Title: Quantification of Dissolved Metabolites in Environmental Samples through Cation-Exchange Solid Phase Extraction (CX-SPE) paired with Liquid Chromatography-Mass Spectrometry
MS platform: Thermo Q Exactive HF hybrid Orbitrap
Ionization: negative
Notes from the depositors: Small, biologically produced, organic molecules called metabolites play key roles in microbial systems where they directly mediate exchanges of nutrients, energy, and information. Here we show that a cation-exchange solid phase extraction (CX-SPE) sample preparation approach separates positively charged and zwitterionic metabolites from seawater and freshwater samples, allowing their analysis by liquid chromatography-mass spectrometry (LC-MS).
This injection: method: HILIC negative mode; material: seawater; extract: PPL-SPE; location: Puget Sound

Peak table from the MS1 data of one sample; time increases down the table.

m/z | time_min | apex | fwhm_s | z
61.018 | 20.46 | 1.5e5 | 9 | -
109.003 | 20.46 | 4.9e4 | 26 | -
211.912 | 20.48 | 8.3e4 | 10 | -
61.017 | 20.50 | 2.8e5 | 16 | -
61.002 | 20.50 | 1.1e5 | 7 | -
200.957 | 20.50 | 6.8e4 | 25 | -
212.236 | 20.50 | 5.1e4 | 20 | -
181.051 | 20.51 | 4.4e4 | 68 | -
141.000 | 20.53 | 1.5e5 | 25 | -
144.975 | 20.53 | 9.9e4 | 142 | -
218.068 | 20.53 | 6.8e4 | 13 | -
194.952 | 20.54 | 1.3e5 | 369 | -
92.032 | 20.54 | 1.0e5 | 36 | -
164.065 | 20.54 | 8.0e4 | 32 | -
436.828 | 20.54 | 4.7e4 | 17 | -
124.059 | 20.54 | 4.3e4 | 38 | -
129.091 | 20.59 | 7.7e4 | 50 | -
212.134 | 20.59 | 5.9e4 | 12 | -
227.030 | 20.59 | 5.8e4 | 22 | -
155.959 | 20.59 | 4.9e4 | 18 | -
61.115 | 20.61 | 1.3e5 | 14 | -
264.899 | 20.61 | 4.3e4 | 20 | -
147.019 | 20.62 | 9.5e4 | 139 | -
252.100 | 20.67 | 5.0e4 | 16 | -
61.027 | 20.71 | 7.9e4 | 9 | -
141.020 | 20.71 | 4.4e4 | 42 | -
98.035 | 20.72 | 1.7e5 | 16 | -
156.041 | 20.72 | 7.2e4 | 29 | -
125.071 | 20.72 | 6.7e4 | 51 | -
66.017 | 20.72 | 5.3e4 | 12 | -
94.004 | 20.74 | 2.0e5 | 10 | -
121.003 | 20.74 | 4.5e4 | 19 | -
69.016 | 20.74 | 4.4e4 | 25 | -
61.996 | 20.75 | 2.9e5 | 9 | -
76.990 | 20.77 | 5.4e4 | 92 | -
212.877 | 20.77 | 4.4e4 | 9 | -
211.277 | 20.77 | 4.3e4 | 8 | -
74.993 | 20.79 | 3.0e5 | 105 | -
61.017 | 20.82 | 1.4e5 | 8 | -
61.002 | 20.88 | 1.3e5 | 12 | -
